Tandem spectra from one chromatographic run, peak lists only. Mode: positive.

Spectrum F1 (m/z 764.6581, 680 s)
-----
* 764.651 (14)
* 761.559 (14)
* 365.140 (10)
* 323.262 (12)
* 309.277 (14)
* 307.262 (11)
* 284.262 (34)
* 283.261 (100)
* 227.200 (9)
* 177.118 (11)
-----

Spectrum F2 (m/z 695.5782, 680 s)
-----
* 695.578 (100)
* 693.561 (34)
* 692.562 (10)
* 678.598 (13)
* 629.430 (12)
* 625.477 (11)
* 423.359 (12)
* 343.225 (12)
* 311.289 (9)
* 227.196 (15)
-----

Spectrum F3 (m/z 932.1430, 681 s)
-----
* 932.143 (100)
* 930.173 (54)
* 929.668 (70)
* 929.162 (79)
* 621.424 (24)
* 563.376 (25)
* 215.144 (36)
* 175.132 (39)
* 157.121 (23)
* 117.091 (33)
-----

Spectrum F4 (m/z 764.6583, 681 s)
-----
* 762.539 (5)
* 465.369 (5)
* 325.270 (6)
* 311.261 (5)
* 309.283 (9)
* 284.265 (14)
* 283.263 (100)
* 227.196 (10)
* 177.114 (5)
* 111.118 (7)
-----

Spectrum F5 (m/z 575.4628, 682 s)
-----
* 575.462 (100)
* 573.479 (5)
* 573.435 (8)
* 365.142 (9)
* 337.108 (16)
* 320.231 (9)
* 319.224 (49)
* 283.267 (7)
* 228.203 (19)
* 227.201 (85)
-----

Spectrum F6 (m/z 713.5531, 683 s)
-----
* 713.551 (100)
* 711.555 (14)
* 710.587 (21)
* 709.595 (7)
* 709.562 (6)
* 323.257 (11)
* 309.280 (9)
* 233.075 (8)
* 228.208 (16)
* 227.198 (11)
-----

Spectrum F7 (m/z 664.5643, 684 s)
-----
* 664.555 (40)
* 228.202 (15)
* 227.199 (100)
-----

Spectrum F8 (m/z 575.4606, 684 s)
-----
* 575.462 (44)
* 573.431 (6)
* 418.332 (4)
* 337.103 (15)
* 319.221 (11)
* 269.244 (5)
* 228.201 (16)
* 227.199 (100)
-----

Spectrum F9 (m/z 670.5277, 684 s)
-----
* 670.530 (100)
* 668.557 (10)
* 667.539 (14)
* 599.452 (6)
* 343.222 (5)
* 325.272 (5)
* 323.257 (20)
* 311.291 (5)
* 307.266 (7)
* 283.264 (7)
-----

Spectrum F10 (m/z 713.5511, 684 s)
-----
* 713.550 (100)
* 711.562 (16)
* 710.594 (14)
* 709.592 (19)
* 643.462 (10)
* 323.257 (24)
* 309.273 (11)
* 273.188 (8)
* 228.199 (7)
* 227.200 (9)
-----

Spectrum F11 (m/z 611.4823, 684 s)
-----
* 611.483 (48)
* 609.521 (18)
* 357.226 (5)
* 309.278 (100)
* 267.155 (5)
* 208.047 (5)
* 201.077 (5)
* 184.116 (5)
* 149.100 (6)
* 90.979 (5)
-----

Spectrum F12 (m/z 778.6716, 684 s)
-----
* 778.665 (28)
* 776.564 (26)
* 775.552 (31)
* 643.467 (37)
* 383.353 (15)
* 311.294 (23)
* 298.282 (19)
* 297.275 (31)
* 284.265 (18)
* 283.260 (100)
-----

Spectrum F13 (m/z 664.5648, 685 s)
-----
* 664.558 (48)
* 599.458 (5)
* 228.204 (15)
* 227.199 (100)
-----

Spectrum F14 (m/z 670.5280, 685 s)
-----
* 670.529 (100)
* 667.557 (19)
* 600.461 (16)
* 599.462 (22)
* 387.234 (11)
* 343.225 (11)
* 323.257 (28)
* 311.290 (12)
* 307.263 (12)
* 283.256 (13)
-----

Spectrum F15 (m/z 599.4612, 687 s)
-----
* 599.459 (50)
* 597.510 (9)
* 597.453 (13)
* 596.516 (8)
* 365.139 (10)
* 344.224 (20)
* 343.220 (100)
* 341.202 (16)
* 301.209 (11)
* 299.253 (6)
-----

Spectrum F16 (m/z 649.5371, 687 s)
-----
* 649.533 (10)
* 338.105 (16)
* 337.104 (100)
-----

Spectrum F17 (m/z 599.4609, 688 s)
-----
* 599.458 (52)
* 597.515 (10)
* 597.443 (16)
* 596.520 (9)
* 344.227 (8)
* 343.220 (100)
* 341.203 (33)
* 319.226 (8)
* 299.259 (8)
* 261.217 (8)
-----

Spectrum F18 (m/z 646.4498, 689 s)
-----
* 644.469 (58)
* 643.475 (38)
* 621.424 (45)
* 447.289 (31)
* 337.105 (100)
* 309.279 (94)
* 283.262 (64)
* 186.124 (30)
* 175.135 (34)
* 117.091 (46)
-----

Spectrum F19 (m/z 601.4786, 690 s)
-----
* 601.477 (100)
* 599.457 (18)
* 365.136 (14)
* 344.229 (10)
* 343.219 (34)
* 321.244 (15)
* 320.229 (9)
* 319.221 (41)
* 319.185 (16)
* 283.260 (16)
-----

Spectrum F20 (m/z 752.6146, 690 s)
-----
* 752.606 (100)
* 750.596 (10)
* 749.578 (10)
* 411.361 (13)
* 283.258 (13)
* 269.244 (11)
* 262.251 (10)
* 228.202 (21)
* 227.199 (73)
* 133.085 (10)
-----

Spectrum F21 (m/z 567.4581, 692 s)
-----
* 567.455 (100)
* 565.478 (14)
* 564.453 (6)
* 310.304 (9)
* 279.228 (8)
* 267.266 (9)
* 183.143 (10)
* 152.125 (6)
* 125.099 (5)
* 113.064 (6)
-----

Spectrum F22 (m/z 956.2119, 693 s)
-----
* 956.221 (86)
* 953.721 (49)
* 737.499 (66)
* 505.342 (60)
* 331.226 (66)
* 273.181 (65)
* 244.165 (63)
* 233.175 (61)
* 157.122 (51)
* 117.090 (100)
-----

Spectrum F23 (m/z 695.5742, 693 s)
-----
* 695.568 (100)
* 693.562 (29)
* 692.576 (15)
* 625.468 (10)
* 620.408 (10)
* 411.364 (20)
* 337.100 (11)
* 311.289 (11)
* 309.276 (10)
* 283.262 (10)
-----

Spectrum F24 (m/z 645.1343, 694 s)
-----
* 621.410 (64)
* 563.373 (78)
* 505.333 (69)
* 447.289 (54)
* 389.254 (66)
* 309.278 (44)
* 283.260 (100)
* 233.174 (62)
* 175.134 (100)
* 117.092 (58)
-----

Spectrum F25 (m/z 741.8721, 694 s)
-----
* 739.604 (100)
* 679.455 (34)
* 676.582 (30)
* 563.378 (22)
* 447.290 (22)
* 291.219 (28)
* 233.173 (69)
* 175.132 (51)
* 157.120 (33)
* 117.090 (49)
-----

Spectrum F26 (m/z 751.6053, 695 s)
-----
* 751.607 (100)
* 749.594 (21)
* 749.522 (17)
* 748.608 (23)
* 625.478 (8)
* 393.229 (8)
* 311.295 (8)
* 310.281 (17)
* 269.238 (9)
* 227.196 (9)
-----

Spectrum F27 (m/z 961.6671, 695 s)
-----
* 961.668 (87)
* 959.684 (44)
* 959.194 (50)
* 958.685 (100)
* 958.186 (53)
* 621.415 (27)
* 505.334 (28)
* 233.176 (27)
* 175.133 (27)
* 157.121 (44)
-----

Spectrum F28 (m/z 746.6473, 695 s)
-----
* 744.841 (69)
* 744.573 (18)
* 743.555 (25)
* 676.584 (34)
* 554.375 (18)
* 409.268 (12)
* 310.276 (14)
* 309.277 (100)
* 233.172 (12)
* 117.091 (14)
-----

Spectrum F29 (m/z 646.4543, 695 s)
-----
* 621.423 (55)
* 505.333 (59)
* 447.290 (100)
* 389.249 (45)
* 337.101 (99)
* 283.261 (71)
* 281.250 (42)
* 233.173 (48)
* 175.133 (70)
* 117.092 (56)
-----

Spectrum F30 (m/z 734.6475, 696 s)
-----
* 732.619 (14)
* 731.541 (16)
* 600.460 (35)
* 599.460 (100)
* 438.293 (12)
* 343.217 (25)
* 297.280 (28)
* 283.262 (94)
* 175.136 (16)
* 109.066 (11)
-----

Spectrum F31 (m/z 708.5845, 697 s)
-----
* 708.580 (35)
* 366.137 (22)
* 365.134 (100)
* 227.200 (16)
-----

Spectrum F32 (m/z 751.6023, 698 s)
-----
* 751.605 (100)
* 749.650 (10)
* 749.607 (11)
* 748.591 (20)
* 748.546 (10)
* 625.483 (11)
* 311.292 (11)
* 310.281 (29)
* 269.243 (11)
* 255.234 (15)
-----

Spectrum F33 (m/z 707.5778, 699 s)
-----
* 707.578 (86)
* 366.136 (15)
* 365.134 (100)
* 311.286 (5)
* 310.280 (8)
* 309.275 (9)
* 227.199 (6)
-----

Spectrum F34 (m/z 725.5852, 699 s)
-----
* 725.587 (100)
* 723.583 (27)
* 722.602 (10)
* 599.455 (7)
* 411.361 (7)
* 284.265 (10)
* 283.260 (13)
* 255.231 (13)
* 241.212 (6)
* 227.199 (6)
-----

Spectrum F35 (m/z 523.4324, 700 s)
-----
* 523.433 (100)
* 521.467 (4)
* 370.275 (4)
* 337.100 (4)
* 267.156 (5)
* 228.205 (4)
* 206.061 (4)
* 195.147 (4)
* 135.119 (4)
* 82.946 (4)
-----

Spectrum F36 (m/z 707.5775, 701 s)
-----
* 707.576 (91)
* 705.526 (5)
* 367.145 (4)
* 366.142 (19)
* 365.134 (100)
* 311.291 (11)
* 310.281 (6)
* 227.201 (6)
-----

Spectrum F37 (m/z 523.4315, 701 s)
-----
* 523.431 (100)
* 482.350 (5)
* 466.414 (7)
* 327.205 (5)
* 217.074 (5)
* 189.125 (5)
* 179.093 (5)
* 163.111 (7)
* 133.106 (6)
* 97.029 (7)
-----

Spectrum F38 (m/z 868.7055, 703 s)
-----
* 868.712 (52)
* 866.678 (68)
* 865.684 (41)
* 409.273 (10)
* 365.137 (11)
* 298.269 (12)
* 297.269 (19)
* 283.263 (37)
* 255.229 (100)
* 125.094 (10)
-----

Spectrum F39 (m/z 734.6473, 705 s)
-----
* 732.586 (16)
* 731.555 (24)
* 599.456 (18)
* 447.318 (22)
* 343.221 (14)
* 311.299 (29)
* 298.278 (16)
* 297.276 (40)
* 284.261 (18)
* 283.261 (100)
-----

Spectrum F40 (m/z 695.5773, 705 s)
-----
* 695.576 (100)
* 693.973 (10)
* 693.596 (18)
* 693.564 (19)
* 693.495 (12)
* 457.365 (8)
* 394.350 (7)
* 283.262 (16)
* 217.079 (7)
* 85.104 (9)
-----

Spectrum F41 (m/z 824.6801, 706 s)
-----
* 824.683 (27)
* 822.681 (9)
* 821.685 (10)
* 299.259 (7)
* 298.281 (8)
* 297.279 (23)
* 283.262 (21)
* 256.239 (17)
* 255.230 (100)
* 149.096 (8)
-----

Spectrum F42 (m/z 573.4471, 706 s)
-----
* 573.441 (10)
* 337.102 (17)
* 319.228 (4)
* 291.189 (5)
* 284.264 (13)
* 283.261 (100)
* 255.229 (12)
* 234.119 (8)
* 233.113 (23)
* 227.198 (88)
-----

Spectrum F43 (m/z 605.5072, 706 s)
-----
* 605.513 (100)
* 603.452 (28)
* 603.405 (7)
* 438.291 (6)
* 411.354 (8)
* 365.131 (14)
* 337.094 (6)
* 310.288 (7)
* 283.261 (7)
* 261.113 (9)
-----

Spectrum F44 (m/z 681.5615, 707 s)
-----
* 681.560 (62)
* 679.548 (6)
* 367.138 (5)
* 366.138 (22)
* 365.134 (100)
* 338.107 (11)
* 337.103 (40)
-----

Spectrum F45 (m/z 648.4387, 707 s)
-----
* 648.437 (12)
* 621.413 (5)
* 447.288 (6)
* 338.106 (14)
* 337.103 (100)
* 283.262 (6)
-----

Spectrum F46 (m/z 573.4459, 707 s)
-----
* 573.441 (18)
* 337.105 (9)
* 311.289 (5)
* 291.191 (16)
* 284.263 (17)
* 283.261 (74)
* 269.250 (6)
* 261.113 (9)
* 233.113 (20)
* 227.199 (100)
-----

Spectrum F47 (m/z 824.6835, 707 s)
-----
* 824.675 (18)
* 822.632 (12)
* 297.278 (19)
* 283.262 (20)
* 256.232 (27)
* 255.231 (100)
* 215.160 (6)
* 211.169 (8)
* 177.110 (8)
* 161.131 (7)
-----

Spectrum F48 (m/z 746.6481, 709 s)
-----
* 746.645 (13)
* 744.839 (21)
* 744.610 (13)
* 743.584 (15)
* 389.254 (17)
* 338.105 (12)
* 337.100 (68)
* 310.280 (24)
* 309.280 (100)
* 283.259 (14)
-----

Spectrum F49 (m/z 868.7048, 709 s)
-----
* 868.708 (52)
* 866.668 (45)
* 865.689 (9)
* 865.637 (9)
* 865.596 (12)
* 581.411 (10)
* 256.231 (10)
* 256.194 (9)
* 255.232 (100)
* 117.092 (16)
-----

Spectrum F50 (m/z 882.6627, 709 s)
-----
* 882.667 (100)
* 880.782 (15)
* 880.739 (13)
* 880.678 (19)
* 880.602 (11)
* 880.270 (12)
* 879.659 (20)
* 311.290 (59)
* 226.953 (14)
* 149.131 (12)
-----

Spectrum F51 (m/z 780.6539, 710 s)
-----
* 778.571 (10)
* 777.584 (18)
* 749.555 (10)
* 497.361 (14)
* 337.107 (15)
* 297.282 (26)
* 284.265 (12)
* 283.263 (85)
* 256.237 (32)
* 255.230 (100)
-----

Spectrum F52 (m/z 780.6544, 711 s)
-----
* 778.576 (6)
* 777.591 (5)
* 311.294 (7)
* 298.279 (6)
* 297.276 (20)
* 284.264 (4)
* 283.261 (40)
* 256.232 (11)
* 255.230 (100)
* 115.076 (4)
-----

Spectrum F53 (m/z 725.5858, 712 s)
-----
* 725.585 (100)
* 723.581 (32)
* 722.573 (26)
* 721.589 (11)
* 337.089 (15)
* 283.263 (14)
* 227.197 (17)
* 217.195 (11)
* 185.125 (17)
* 179.141 (12)
-----

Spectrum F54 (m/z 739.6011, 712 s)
-----
* 739.602 (100)
* 737.582 (32)
* 505.323 (18)
* 411.365 (20)
* 389.247 (21)
* 297.281 (19)
* 283.263 (22)
* 255.228 (32)
* 175.133 (17)
* 115.072 (20)
-----

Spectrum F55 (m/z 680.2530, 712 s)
-----
* 366.139 (23)
* 365.134 (100)
* 338.107 (10)
* 337.104 (43)
* 284.264 (6)
* 283.262 (16)
-----

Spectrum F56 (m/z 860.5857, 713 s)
-----
* 857.651 (16)
* 805.635 (13)
* 794.594 (19)
* 793.598 (79)
* 792.601 (100)
* 680.618 (15)
* 662.611 (15)
* 547.422 (12)
* 425.375 (16)
* 365.138 (17)
-----

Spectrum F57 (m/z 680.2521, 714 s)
-----
* 366.138 (21)
* 365.134 (100)
* 338.105 (9)
* 337.103 (45)
* 284.267 (6)
* 283.265 (7)
-----

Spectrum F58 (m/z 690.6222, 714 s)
-----
* 688.513 (22)
* 687.479 (12)
* 403.247 (12)
* 311.295 (40)
* 297.277 (52)
* 284.268 (22)
* 283.262 (100)
* 255.225 (18)
* 183.130 (11)
* 133.083 (13)
-----

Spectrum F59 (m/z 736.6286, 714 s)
-----
* 736.620 (22)
* 734.593 (11)
* 438.294 (12)
* 335.226 (15)
* 311.299 (13)
* 297.281 (33)
* 283.262 (73)
* 256.238 (32)
* 255.231 (100)
* 117.090 (12)
-----

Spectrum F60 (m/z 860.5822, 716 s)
-----
* 858.677 (13)
* 858.630 (13)
* 857.669 (11)
* 794.591 (13)
* 793.595 (48)
* 792.599 (100)
* 393.272 (11)
* 333.231 (11)
* 226.949 (15)
* 175.134 (18)
-----

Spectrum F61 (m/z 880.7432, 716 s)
-----
* 878.542 (10)
* 877.734 (15)
* 679.450 (11)
* 621.419 (15)
* 613.425 (11)
* 312.291 (10)
* 311.292 (100)
* 233.174 (14)
* 186.123 (11)
* 175.145 (10)
-----

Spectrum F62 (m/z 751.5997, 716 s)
-----
* 751.605 (100)
* 749.590 (21)
* 748.543 (13)
* 747.588 (11)
* 311.288 (12)
* 309.209 (16)
* 283.265 (18)
* 262.249 (14)
* 227.198 (20)
* 131.071 (11)
-----

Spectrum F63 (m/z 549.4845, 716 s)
-----
* 549.483 (100)
* 547.465 (31)
* 547.327 (13)
* 431.295 (16)
* 337.272 (13)
* 337.107 (31)
* 298.343 (17)
* 251.062 (12)
* 163.000 (13)
* 133.103 (13)
-----

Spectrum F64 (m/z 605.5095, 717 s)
-----
* 605.505 (100)
* 603.490 (22)
* 337.108 (9)
* 284.264 (12)
* 283.257 (14)
* 243.176 (8)
* 135.117 (8)
* 127.074 (8)
* 122.104 (9)
* 114.100 (8)
-----

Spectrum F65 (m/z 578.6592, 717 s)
-----
* 578.661 (100)
* 575.368 (10)
* 353.266 (10)
* 262.247 (9)
* 260.245 (8)
* 228.205 (11)
* 227.201 (48)
* 209.113 (8)
* 163.082 (8)
* 89.024 (8)
-----

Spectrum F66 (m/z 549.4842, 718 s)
-----
* 549.485 (100)
* 547.380 (11)
* 546.324 (6)
* 483.376 (5)
* 338.101 (8)
* 337.110 (8)
* 299.354 (6)
* 298.340 (12)
* 241.232 (6)
* 227.205 (9)
-----

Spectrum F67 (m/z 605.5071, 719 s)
-----
* 605.510 (100)
* 603.491 (30)
* 366.138 (20)
* 365.135 (13)
* 319.221 (14)
* 311.290 (11)
* 283.263 (18)
* 265.140 (12)
* 158.962 (9)
* 111.042 (10)
-----

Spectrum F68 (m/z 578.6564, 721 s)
-----
* 578.657 (100)
* 576.504 (30)
* 575.500 (13)
* 511.415 (9)
* 365.134 (10)
* 353.269 (12)
* 283.259 (10)
* 262.251 (11)
* 228.208 (19)
* 227.201 (67)
-----

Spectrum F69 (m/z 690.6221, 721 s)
-----
* 690.619 (11)
* 688.509 (15)
* 339.325 (9)
* 337.112 (8)
* 311.288 (21)
* 297.277 (27)
* 284.267 (37)
* 283.262 (100)
* 255.227 (38)
* 121.105 (9)
-----

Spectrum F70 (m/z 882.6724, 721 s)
-----
* 880.926 (40)
* 880.762 (100)
* 880.638 (64)
* 879.677 (50)
* 671.455 (27)
* 526.392 (27)
* 496.825 (32)
* 312.296 (31)
* 311.288 (67)
* 95.051 (29)
-----

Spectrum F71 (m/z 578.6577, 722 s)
-----
* 578.660 (100)
* 576.503 (10)
* 575.557 (6)
* 575.495 (9)
* 366.133 (5)
* 338.104 (6)
* 337.107 (14)
* 262.256 (8)
* 228.200 (7)
* 227.199 (38)
-----

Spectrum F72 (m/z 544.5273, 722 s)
-----
* 541.422 (9)
* 359.220 (7)
* 337.107 (12)
* 285.270 (8)
* 284.261 (20)
* 283.261 (100)
* 263.155 (8)
* 241.213 (12)
* 227.200 (24)
* 172.028 (7)
-----

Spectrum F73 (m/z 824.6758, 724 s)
-----
* 824.675 (34)
* 822.674 (10)
* 297.275 (6)
* 283.260 (15)
* 256.235 (20)
* 255.229 (100)
* 177.114 (8)
* 127.148 (7)
* 111.118 (12)
* 81.072 (6)
-----

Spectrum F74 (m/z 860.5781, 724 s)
-----
* 858.641 (6)
* 857.601 (6)
* 856.656 (5)
* 794.602 (13)
* 793.592 (35)
* 792.593 (100)
* 748.597 (5)
* 747.589 (6)
* 337.102 (10)
* 109.102 (5)
-----

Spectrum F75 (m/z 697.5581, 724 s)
-----
* 697.561 (100)
* 695.575 (57)
* 694.572 (7)
* 632.556 (7)
* 631.491 (6)
* 337.105 (7)
* 309.275 (6)
* 256.239 (6)
* 189.164 (7)
* 81.071 (6)
-----

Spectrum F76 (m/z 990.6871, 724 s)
-----
* 990.689 (68)
* 988.724 (24)
* 988.214 (77)
* 987.710 (100)
* 987.200 (47)
* 737.501 (23)
* 291.208 (23)
* 215.161 (27)
* 175.129 (29)
* 117.091 (37)
-----

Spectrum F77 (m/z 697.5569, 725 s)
-----
* 697.560 (100)
* 695.976 (5)
* 695.582 (87)
* 694.568 (5)
* 682.646 (4)
* 311.295 (7)
* 283.262 (15)
* 256.232 (5)
* 255.229 (7)
* 151.112 (6)
-----

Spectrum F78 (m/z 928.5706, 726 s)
-----
* 925.747 (17)
* 925.697 (13)
* 925.638 (16)
* 924.782 (18)
* 793.595 (50)
* 792.598 (100)
* 371.104 (14)
* 365.136 (13)
* 316.290 (17)
* 311.293 (55)
-----

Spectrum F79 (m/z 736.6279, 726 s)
-----
* 736.622 (17)
* 733.592 (5)
* 733.559 (6)
* 491.280 (5)
* 298.282 (6)
* 297.279 (12)
* 284.264 (13)
* 283.259 (37)
* 256.234 (15)
* 255.232 (100)
-----

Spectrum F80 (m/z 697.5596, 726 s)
-----
* 697.558 (100)
* 695.578 (68)
* 695.478 (6)
* 631.469 (7)
* 382.112 (5)
* 283.260 (10)
* 256.234 (4)
* 255.232 (10)
* 233.078 (6)
* 121.069 (4)
-----

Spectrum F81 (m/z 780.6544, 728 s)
-----
* 780.655 (16)
* 777.601 (10)
* 327.197 (6)
* 297.277 (9)
* 283.262 (10)
* 256.236 (12)
* 255.231 (100)
* 241.220 (6)
* 205.083 (5)
* 137.131 (6)
-----

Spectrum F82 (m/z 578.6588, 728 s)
-----
* 578.658 (100)
* 576.506 (12)
* 575.502 (20)
* 575.396 (8)
* 413.348 (6)
* 353.267 (8)
* 337.103 (16)
* 263.251 (7)
* 262.253 (13)
* 135.118 (7)
-----

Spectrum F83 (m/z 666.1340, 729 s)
-----
* 664.620 (10)
* 664.555 (60)
* 663.552 (100)
* 621.413 (19)
* 563.373 (12)
* 505.332 (11)
* 447.295 (12)
* 389.250 (14)
* 233.176 (15)
* 117.090 (14)
-----

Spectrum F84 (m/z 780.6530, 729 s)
-----
* 780.659 (14)
* 778.653 (6)
* 777.610 (4)
* 485.363 (4)
* 297.278 (9)
* 283.264 (16)
* 256.237 (22)
* 255.232 (100)
-----

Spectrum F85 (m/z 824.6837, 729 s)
-----
* 824.682 (21)
* 822.693 (12)
* 822.248 (8)
* 803.226 (8)
* 321.246 (11)
* 283.262 (11)
* 255.233 (100)
* 221.131 (9)
* 203.174 (10)
* 184.117 (9)
-----

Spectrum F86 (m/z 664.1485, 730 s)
-----
* 621.418 (77)
* 563.376 (59)
* 505.331 (100)
* 447.294 (52)
* 389.250 (54)
* 311.294 (42)
* 291.217 (72)
* 233.174 (59)
* 175.132 (73)
* 117.091 (76)
-----

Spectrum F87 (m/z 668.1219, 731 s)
-----
* 668.119 (76)
* 666.563 (51)
* 665.563 (100)
* 664.556 (86)
* 505.339 (46)
* 447.289 (66)
* 438.286 (40)
* 409.261 (43)
* 186.122 (40)
* 175.133 (41)
-----

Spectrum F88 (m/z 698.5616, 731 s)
-----
* 698.565 (79)
* 696.576 (52)
* 695.576 (100)
* 632.471 (16)
* 631.458 (23)
* 337.114 (12)
* 309.274 (26)
* 283.255 (15)
* 256.236 (11)
* 175.145 (11)
-----

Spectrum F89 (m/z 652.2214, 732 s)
-----
* 338.105 (22)
* 337.103 (100)
-----

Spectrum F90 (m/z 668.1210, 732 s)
-----
* 668.120 (86)
* 665.565 (100)
* 664.551 (88)
* 602.510 (30)
* 563.369 (39)
* 505.337 (35)
* 447.292 (64)
* 409.264 (32)
* 389.249 (30)
* 233.175 (32)
-----

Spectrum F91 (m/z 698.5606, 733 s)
-----
* 698.567 (100)
* 696.579 (65)
* 695.583 (98)
* 632.503 (12)
* 632.473 (9)
* 631.468 (26)
* 628.493 (10)
* 309.282 (34)
* 283.259 (10)
* 226.950 (10)
-----

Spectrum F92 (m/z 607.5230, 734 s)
-----
* 607.523 (100)
* 605.508 (39)
* 355.064 (18)
* 337.107 (23)
* 309.273 (12)
* 264.266 (13)
* 255.225 (25)
* 251.198 (12)
* 239.137 (11)
* 239.091 (15)
-----

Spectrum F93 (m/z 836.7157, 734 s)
-----
* 836.711 (18)
* 834.699 (16)
* 833.691 (19)
* 795.535 (17)
* 563.383 (14)
* 312.300 (16)
* 311.291 (100)
* 233.175 (20)
* 186.122 (21)
* 157.121 (15)
-----

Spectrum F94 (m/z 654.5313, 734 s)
-----
* 654.532 (12)
* 652.556 (11)
* 651.548 (12)
* 339.110 (9)
* 338.106 (40)
* 337.103 (100)
* 309.278 (13)
-----

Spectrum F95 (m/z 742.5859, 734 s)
-----
* 742.592 (100)
* 740.610 (21)
* 739.603 (54)
* 673.519 (15)
* 438.788 (13)
* 337.106 (11)
* 333.203 (12)
* 283.265 (19)
* 195.103 (11)
* 188.131 (13)
-----

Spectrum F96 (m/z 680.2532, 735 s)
-----
* 367.139 (5)
* 366.138 (27)
* 365.134 (100)
* 338.106 (11)
* 337.103 (46)
* 283.262 (6)
* 255.231 (5)
* 227.197 (5)
-----

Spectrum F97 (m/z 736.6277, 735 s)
-----
* 736.624 (9)
* 733.596 (5)
* 602.511 (4)
* 311.295 (7)
* 297.280 (18)
* 283.267 (14)
* 256.233 (17)
* 255.230 (100)
-----

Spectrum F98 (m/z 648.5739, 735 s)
-----
* 338.107 (15)
* 337.103 (100)
* 297.281 (5)
* 283.262 (4)
* 256.233 (5)
* 255.231 (22)
-----

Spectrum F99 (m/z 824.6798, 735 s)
-----
* 824.680 (21)
* 822.705 (12)
* 820.602 (6)
* 605.453 (6)
* 447.186 (5)
* 297.286 (7)
* 283.258 (15)
* 256.234 (11)
* 255.231 (100)
* 177.110 (8)
-----

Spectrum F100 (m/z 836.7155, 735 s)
-----
* 836.713 (100)
* 834.690 (37)
* 833.714 (23)
* 679.475 (18)
* 349.249 (15)
* 325.215 (16)
* 311.289 (31)
* 302.208 (17)
* 233.171 (27)
* 175.133 (26)
-----

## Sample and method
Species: Homo sapiens
Mass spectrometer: maXis
Study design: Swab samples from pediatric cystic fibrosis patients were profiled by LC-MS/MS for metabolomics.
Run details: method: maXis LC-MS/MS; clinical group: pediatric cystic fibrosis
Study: Pediatric CF samples
MassIVE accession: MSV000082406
